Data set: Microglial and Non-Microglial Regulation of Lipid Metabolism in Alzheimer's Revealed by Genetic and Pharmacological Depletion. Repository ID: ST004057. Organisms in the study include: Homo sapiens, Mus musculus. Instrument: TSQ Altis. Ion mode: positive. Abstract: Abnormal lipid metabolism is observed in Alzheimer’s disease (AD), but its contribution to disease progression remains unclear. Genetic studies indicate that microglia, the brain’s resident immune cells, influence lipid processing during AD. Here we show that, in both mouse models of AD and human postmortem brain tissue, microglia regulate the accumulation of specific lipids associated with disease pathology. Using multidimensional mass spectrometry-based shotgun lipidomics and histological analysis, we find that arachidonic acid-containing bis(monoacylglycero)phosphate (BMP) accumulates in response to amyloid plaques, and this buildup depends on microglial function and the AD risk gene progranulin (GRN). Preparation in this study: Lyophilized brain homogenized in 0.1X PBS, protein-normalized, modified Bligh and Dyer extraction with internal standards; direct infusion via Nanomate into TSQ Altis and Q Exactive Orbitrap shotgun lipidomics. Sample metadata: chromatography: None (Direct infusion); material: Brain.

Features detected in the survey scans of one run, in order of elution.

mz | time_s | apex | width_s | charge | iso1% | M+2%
730.4 | 343 | 5.0e5 | 10 | - | - | -
941.3 | 343 | 4.7e5 | 95 | - | - | -
998.5 | 343 | 4.6e5 | 20 | - | - | -
997.5 | 343 | 4.5e5 | 292 | - | - | -
869.5 | 344 | 4.7e5 | 15 | 1 | 86 | -
957.6 | 345 | 5.1e5 | 32 | - | - | -
870.5 | 345 | 4.9e5 | 28 | - | - | -
606.3 | 345 | 4.9e5 | 30 | - | - | -
659.1 | 345 | 4.8e5 | 21 | - | - | -
712.4 | 345 | 4.8e5 | 26 | - | - | -
702.5 | 346 | 6.9e5 | 7 | - | - | -
668.9 | 346 | 5.7e5 | 19 | - | - | -
703.5 | 346 | 5.7e5 | 22 | - | - | -
749.6 | 346 | 4.8e5 | 14 | - | - | -
647.4 | 347 | 5.9e5 | 310 | - | - | -
822.7 | 347 | 5.3e5 | 5 | - | - | -
700.8 | 347 | 5.0e5 | 7 | - | - | -
927.4 | 347 | 4.7e5 | 22 | - | - | -
713.4 | 347 | 4.6e5 | 53 | - | - | -
601.3 | 348 | 1.4e6 | 6 | - | - | -
977.5 | 348 | 6.8e5 | 18 | 1 | 68 | -
976.8 | 348 | 6.5e5 | 9 | - | - | -
878.7 | 348 | 5.4e5 | 30 | - | - | -
864.2 | 348 | 4.9e5 | 15 | - | - | -
862.1 | 348 | 4.6e5 | 13 | - | - | -
885.7 | 348 | 4.5e5 | 6 | - | - | -
802.6 | 349 | 6.4e5 | 3 | - | - | -
772.5 | 349 | 5.8e5 | 54 | 1 | 78 | -
610.9 | 349 | 5.5e5 | 26 | - | - | -
747.1 | 349 | 4.7e5 | 14 | - | - | -
638.7 | 350 | 5.8e5 | 5 | - | - | -
656.9 | 351 | 7.6e5 | 10 | - | - | -
655.3 | 351 | 6.4e5 | 57 | 1 | 66 | -
752.1 | 351 | 5.4e5 | 17 | - | - | -
942.6 | 351 | 5.1e5 | 53 | - | - | -
658.7 | 351 | 4.9e5 | 5 | - | - | -
629.4 | 351 | 4.8e5 | 27 | - | - | -
621.2 | 351 | 4.6e5 | 294 | - | - | -
872.6 | 352 | 4.8e5 | 10 | - | - | -
903.6 | 352 | 4.5e5 | 11 | - | - | -
724.4 | 352 | 7.1e5 | 79 | - | - | -
615.3 | 352 | 5.3e5 | 51 | - | - | -
998.8 | 352 | 4.8e5 | 16 | - | - | -
918.6 | 352 | 4.7e5 | 18 | - | - | -
822.5 | 353 | 8.9e5 | 358 | - | - | -
830.6 | 353 | 6.2e5 | 25 | - | - | -
750.8 | 353 | 5.8e5 | 8 | - | - | -
932.6 | 353 | 5.2e5 | 47 | - | - | -
845.7 | 353 | 4.8e5 | 12 | - | - | -
939.5 | 354 | 4.8e5 | 59 | - | - | -
730.7 | 354 | 4.8e5 | 14 | - | - | -
663.4 | 354 | 4.6e5 | 24 | - | - | -
853.1 | 354 | 4.6e5 | 7 | - | - | -
626.5 | 355 | 5.8e5 | 27 | 1 | 65 | -
922.4 | 355 | 5.0e5 | 39 | - | - | -
631.8 | 355 | 4.7e5 | 14 | - | - | -
990.5 | 355 | 4.5e5 | 18 | - | - | -
954.0 | 355 | 4.5e5 | 10 | - | - | -
689.2 | 356 | 5.1e5 | 19 | - | - | -
951.9 | 356 | 4.8e5 | 28 | - | - | -
879.6 | 356 | 4.5e5 | 19 | - | - | -
618.9 | 356 | 7.1e5 | 6 | - | - | -
929.8 | 356 | 5.8e5 | 11 | - | - | -
618.3 | 356 | 5.7e5 | 27 | - | - | -
617.1 | 356 | 5.3e5 | 16 | - | - | -
628.8 | 356 | 4.5e5 | 14 | - | - | -
827.5 | 357 | 9.5e5 | 15 | - | - | -
758.7 | 357 | 5.8e5 | 9 | - | - | -
890.6 | 357 | 4.5e5 | 16 | - | - | -
923.5 | 358 | 4.9e5 | 75 | 1 | 87 | -
968.7 | 358 | 4.8e5 | 47 | - | - | -
616.3 | 359 | 5.6e5 | 18 | - | - | -
902.5 | 360 | 5.0e5 | 38 | - | - | -
802.1 | 360 | 4.7e5 | 6 | - | - | -
753.1 | 360 | 5.1e5 | 6 | - | - | -
723.7 | 361 | 6.7e5 | 13 | - | - | -
671.3 | 361 | 5.6e5 | 32 | - | - | -
689.5 | 361 | 5.5e5 | 55 | - | - | -
627.1 | 361 | 5.4e5 | 22 | - | - | -
863.5 | 361 | 5.2e5 | 35 | - | - | -
950.4 | 361 | 4.9e5 | 55 | - | - | -
961.5 | 361 | 4.8e5 | 40 | - | - | -
921.5 | 361 | 4.7e5 | 9 | - | - | -
684.9 | 361 | 4.7e5 | 28 | - | - | -
872.3 | 361 | 4.6e5 | 9 | - | - | -
971.7 | 361 | 4.5e5 | 26 | - | - | -
897.4 | 362 | 8.1e5 | 24 | - | - | -
896.5 | 362 | 6.9e5 | 26 | - | - | -
896.1 | 362 | 6.5e5 | 20 | - | - | -
846.4 | 362 | 5.9e5 | 63 | - | - | -
904.8 | 362 | 4.9e5 | 20 | - | - | -
763.4 | 363 | 6.1e5 | 20 | - | - | -
762.5 | 363 | 5.7e5 | 21 | - | - | -
771.0 | 363 | 5.2e5 | 10 | - | - | -
934.5 | 363 | 4.9e5 | 44 | - | - | -
873.5 | 363 | 4.6e5 | 84 | - | - | -
613.6 | 363 | 4.5e5 | 22 | - | - | -
635.9 | 363 | 4.5e5 | 12 | - | - | -
674.3 | 364 | 5.5e5 | 19 | - | - | -
656.5 | 364 | 6.7e5 | 6 | - | - | -
608.9 | 364 | 5.4e5 | 6 | - | - | -
652.7 | 364 | 5.3e5 | 8 | - | - | -
868.5 | 364 | 5.2e5 | 25 | - | - | -
915.2 | 364 | 5.0e5 | 42 | - | - | -
659.5 | 364 | 4.9e5 | 39 | - | - | -
858.8 | 364 | 4.8e5 | 6 | - | - | -
746.7 | 364 | 4.7e5 | 5 | - | - | -
615.5 | 364 | 4.5e5 | 18 | - | - | -
890.7 | 365 | 5.8e5 | 25 | - | - | -
733.1 | 365 | 5.5e5 | 10 | - | - | -
649.5 | 365 | 5.2e5 | 42 | - | - | -
704.4 | 365 | 5.2e5 | 29 | - | - | -
880.6 | 365 | 5.1e5 | 63 | 1 | 90 | -
605.4 | 365 | 5.0e5 | 34 | - | - | -
866.8 | 365 | 4.9e5 | 8 | - | - | -
914.4 | 365 | 4.9e5 | 74 | - | - | -
731.2 | 365 | 4.8e5 | 26 | - | - | -
994.6 | 365 | 4.5e5 | 34 | - | - | -
630.5 | 365 | 4.5e5 | 26 | - | - | -
761.6 | 366 | 5.0e5 | 6 | - | - | -
647.0 | 366 | 4.8e5 | 10 | - | - | -
903.6 | 366 | 4.7e5 | 10 | - | - | -
906.3 | 366 | 4.6e5 | 51 | - | - | -
666.9 | 366 | 4.5e5 | 30 | - | - | -
661.2 | 366 | 4.5e5 | 50 | - | - | -
930.4 | 367 | 6.0e5 | 28 | - | - | -
879.4 | 367 | 5.4e5 | 17 | - | - | -
876.7 | 367 | 5.4e5 | 6 | - | - | -
621.3 | 368 | 8.1e5 | 6 | - | - | -
829.4 | 368 | 7.0e5 | 3 | - | - | -
651.0 | 368 | 6.5e5 | 14 | - | - | -
707.4 | 368 | 6.3e5 | 84 | - | - | -
620.4 | 368 | 5.8e5 | 4 | - | - | -
827.9 | 368 | 5.7e5 | 16 | - | - | -
910.1 | 368 | 4.6e5 | 10 | - | - | -
774.2 | 368 | 7.6e5 | 8 | - | - | -
623.3 | 368 | 6.1e5 | 38 | - | - | -
732.0 | 368 | 4.9e5 | 10 | - | - | -
667.3 | 368 | 4.7e5 | 322 | - | - | -
936.5 | 369 | 4.7e5 | 51 | - | - | -
749.0 | 370 | 4.8e5 | 9 | - | - | -
860.8 | 370 | 4.7e5 | 7 | - | - | -
646.2 | 370 | 4.6e5 | 52 | - | - | -
715.3 | 370 | 4.5e5 | 13 | - | - | -
679.0 | 372 | 5.7e5 | 6 | - | - | -
861.4 | 372 | 5.3e5 | 48 | - | - | -
908.5 | 372 | 4.9e5 | 27 | 1 | 82 | -
866.9 | 372 | 4.7e5 | 6 | - | - | -
656.8 | 372 | 4.5e5 | 36 | - | - | -
750.5 | 373 | 9.4e5 | 22 | - | - | -
749.4 | 373 | 9.4e5 | 4 | - | - | -
647.0 | 373 | 5.6e5 | 6 | - | - | -
871.4 | 373 | 4.7e5 | 61 | - | - | -
703.6 | 374 | 5.4e5 | 38 | - | - | -
925.6 | 374 | 5.4e5 | 24 | 1 | 90 | -
948.8 | 374 | 4.6e5 | 16 | - | - | -
866.4 | 375 | 6.4e5 | 54 | - | - | -
853.1 | 375 | 5.7e5 | 7 | - | - | -
697.0 | 375 | 4.9e5 | 6 | - | - | -
672.9 | 376 | 5.6e5 | 45 | - | - | -
974.3 | 376 | 4.7e5 | 34 | - | - | -
858.1 | 376 | 4.5e5 | 7 | - | - | -
938.5 | 377 | 6.1e5 | 5 | - | - | -
733.2 | 377 | 5.5e5 | 28 | - | - | -
610.1 | 377 | 5.4e5 | 18 | - | - | -
752.8 | 378 | 5.6e5 | 7 | - | - | -
750.2 | 378 | 5.0e5 | 11 | - | - | -
762.2 | 379 | 5.1e5 | 20 | - | - | -
685.4 | 379 | 5.0e5 | 69 | - | - | -
627.0 | 379 | 4.8e5 | 23 | - | - | -
646.4 | 379 | 4.6e5 | 14 | - | - | -
902.4 | 379 | 4.6e5 | 34 | - | - | -
663.4 | 380 | 7.8e5 | 23 | - | - | -
665.4 | 380 | 6.6e5 | 42 | - | - | -
664.5 | 380 | 6.3e5 | 20 | - | - | -
777.4 | 380 | 6.0e5 | 31 | - | - | -
603.0 | 380 | 5.8e5 | 12 | - | - | -
904.0 | 380 | 4.7e5 | 9 | - | - | -
909.5 | 380 | 8.1e5 | 7 | - | - | -
774.2 | 380 | 6.8e5 | 6 | - | - | -
876.7 | 380 | 4.6e5 | 13 | - | - | -
896.2 | 381 | 5.2e5 | 9 | - | - | -
730.4 | 381 | 5.0e5 | 55 | - | - | -
947.9 | 381 | 5.0e5 | 7 | - | - | -
759.3 | 381 | 4.9e5 | 14 | - | - | -
724.7 | 382 | 5.8e5 | 12 | - | - | -
747.6 | 382 | 5.7e5 | 31 | - | - | -
629.1 | 382 | 5.3e5 | 10 | - | - | -
709.3 | 382 | 4.9e5 | 17 | - | - | -
885.8 | 382 | 4.7e5 | 6 | - | - | -
679.3 | 383 | 1.2e6 | 13 | - | - | -
609.2 | 383 | 6.1e5 | 53 | - | - | -
802.2 | 383 | 5.9e5 | 10 | - | - | -
890.3 | 383 | 5.0e5 | 44 | - | - | -
678.0 | 383 | 5.0e5 | 13 | - | - | -
678.4 | 383 | 4.7e5 | 48 | - | - | -
901.5 | 384 | 5.5e5 | 360 | - | - | -
707.0 | 384 | 5.1e5 | 35 | - | - | -
675.5 | 384 | 4.5e5 | 20 | - | - | -
830.3 | 384 | 6.0e5 | 36 | - | - | -
734.1 | 384 | 5.9e5 | 9 | - | - | -
619.5 | 384 | 5.1e5 | 12 | 1 | 64 | -
953.5 | 385 | 6.2e5 | 53 | - | - | -
916.5 | 385 | 5.1e5 | 4 | 1 | 81 | -
912.5 | 385 | 5.1e5 | 39 | - | - | -
930.8 | 385 | 5.1e5 | 13 | 1 | 75 | -
997.5 | 385 | 4.8e5 | 13 | - | - | -
744.7 | 385 | 4.7e5 | 21 | - | - | -
640.3 | 385 | 4.7e5 | 25 | - | - | -
898.6 | 385 | 4.6e5 | 22 | - | - | -
909.2 | 385 | 4.6e5 | 4 | - | - | -
881.2 | 385 | 4.5e5 | 23 | - | - | -
757.4 | 386 | 5.4e5 | 59 | - | - | -
910.8 | 386 | 5.0e5 | 30 | - | - | -
978.1 | 386 | 4.7e5 | 3 | - | - | -
886.4 | 386 | 4.5e5 | 46 | - | - | -
903.6 | 386 | 4.5e5 | 16 | - | - | -
711.5 | 387 | 6.8e5 | 18 | - | - | -
600.9 | 387 | 6.0e5 | 4 | - | - | -
720.9 | 387 | 4.6e5 | 34 | - | - | -
778.6 | 388 | 7.1e5 | 11 | - | - | -
949.3 | 388 | 6.0e5 | 3 | 1 | 91 | -
947.2 | 388 | 5.2e5 | 6 | - | - | -
898.1 | 388 | 4.8e5 | 13 | - | - | -
751.2 | 388 | 4.5e5 | 7 | - | - | -
667.7 | 388 | 4.5e5 | 33 | - | - | -
918.4 | 388 | 4.4e5 | 26 | - | - | -
688.6 | 389 | 4.8e5 | 15 | - | - | -
907.6 | 389 | 4.4e5 | 8 | - | - | -
778.5 | 390 | 1.0e6 | 54 | - | - | -
679.1 | 392 | 6.5e5 | 10 | - | - | -
899.3 | 392 | 4.5e5 | 19 | - | - | -
748.0 | 392 | 6.1e5 | 10 | - | - | -
882.5 | 393 | 5.0e5 | 18 | - | - | -
914.3 | 393 | 4.8e5 | 25 | - | - | -
946.1 | 394 | 6.5e5 | 39 | - | - | -
967.6 | 394 | 6.1e5 | 8 | 1 | 65 | -
778.2 | 395 | 7.0e5 | 7 | - | - | -
960.6 | 395 | 5.0e5 | 26 | - | - | -
646.9 | 395 | 5.0e5 | 20 | - | - | -
907.7 | 395 | 4.9e5 | 6 | - | - | -
622.0 | 395 | 4.6e5 | 18 | - | - | -
622.9 | 395 | 4.5e5 | 16 | - | - | -
655.7 | 396 | 4.9e5 | 7 | - | - | -
673.2 | 396 | 4.9e5 | 18 | - | - | -
877.2 | 396 | 4.8e5 | 7 | - | - | -
926.2 | 396 | 4.7e5 | 4 | - | - | -
627.3 | 396 | 4.7e5 | 10 | - | - | -
651.0 | 397 | 6.6e5 | 8 | - | - | -
942.6 | 397 | 6.0e5 | 24 | 1 | 92 | -
884.4 | 397 | 5.1e5 | 16 | - | - | -
906.1 | 397 | 4.7e5 | 13 | - | - | -
891.2 | 397 | 4.5e5 | 6 | - | - | -
952.5 | 397 | 4.5e5 | 22 | - | - | -
663.6 | 399 | 5.8e5 | 45 | - | - | -
894.1 | 399 | 4.7e5 | 23 | - | - | -
729.4 | 400 | 4.9e5 | 75 | - | - | -
978.0 | 400 | 4.7e5 | 22 | - | - | -
675.1 | 400 | 5.1e5 | 46 | - | - | -
908.2 | 400 | 4.6e5 | 20 | - | - | -
942.2 | 401 | 6.7e5 | 10 | - | - | -
677.2 | 401 | 6.3e5 | 11 | - | - | -
842.4 | 401 | 5.7e5 | 26 | - | - | -
924.4 | 401 | 5.4e5 | 9 | 1 | 73 | -
944.2 | 401 | 5.0e5 | 20 | - | - | -
605.0 | 401 | 4.7e5 | 54 | - | - | -
968.2 | 401 | 4.6e5 | 17 | - | - | -
954.4 | 401 | 4.6e5 | 19 | - | - | -
947.2 | 401 | 4.5e5 | 10 | - | - | -
711.7 | 402 | 4.5e5 | 20 | - | - | -
685.3 | 403 | 4.9e5 | 10 | - | - | -
872.7 | 403 | 4.8e5 | 10 | - | - | -
913.6 | 403 | 4.7e5 | 42 | - | - | -
638.9 | 404 | 5.4e5 | 20 | - | - | -
712.4 | 404 | 4.6e5 | 14 | - | - | -
635.4 | 404 | 1.1e6 | 6 | - | - | -
612.3 | 405 | 7.5e5 | 6 | - | - | -
645.1 | 405 | 4.6e5 | 46 | - | - | -
654.8 | 406 | 4.7e5 | 9 | - | - | -
874.7 | 406 | 4.7e5 | 18 | - | - | -
825.0 | 406 | 4.5e5 | 12 | - | - | -
675.6 | 407 | 6.0e5 | 10 | - | - | -
876.8 | 407 | 4.9e5 | 11 | - | - | -
748.8 | 408 | 4.8e5 | 10 | - | - | -
613.0 | 408 | 6.1e5 | 30 | - | - | -
617.2 | 408 | 5.5e5 | 28 | - | - | -
877.6 | 408 | 4.8e5 | 36 | - | - | -
606.9 | 409 | 1.1e6 | 12 | - | - | -
752.0 | 409 | 5.0e5 | 6 | - | - | -
710.9 | 410 | 5.1e5 | 5 | - | - | -
939.0 | 410 | 4.4e5 | 26 | - | - | -
622.9 | 411 | 4.9e5 | 10 | - | - | -
715.7 | 411 | 4.7e5 | 23 | - | - | -
993.3 | 412 | 4.9e5 | 6 | - | - | -
653.3 | 413 | 6.0e5 | 358 | - | - | -
762.7 | 414 | 5.9e5 | 5 | - | - | -
604.4 | 415 | 1.2e6 | 3 | - | - | -
734.9 | 415 | 4.4e5 | 6 | - | - | -
930.2 | 416 | 5.4e5 | 10 | - | - | -
772.1 | 416 | 5.1e5 | 7 | - | - | -
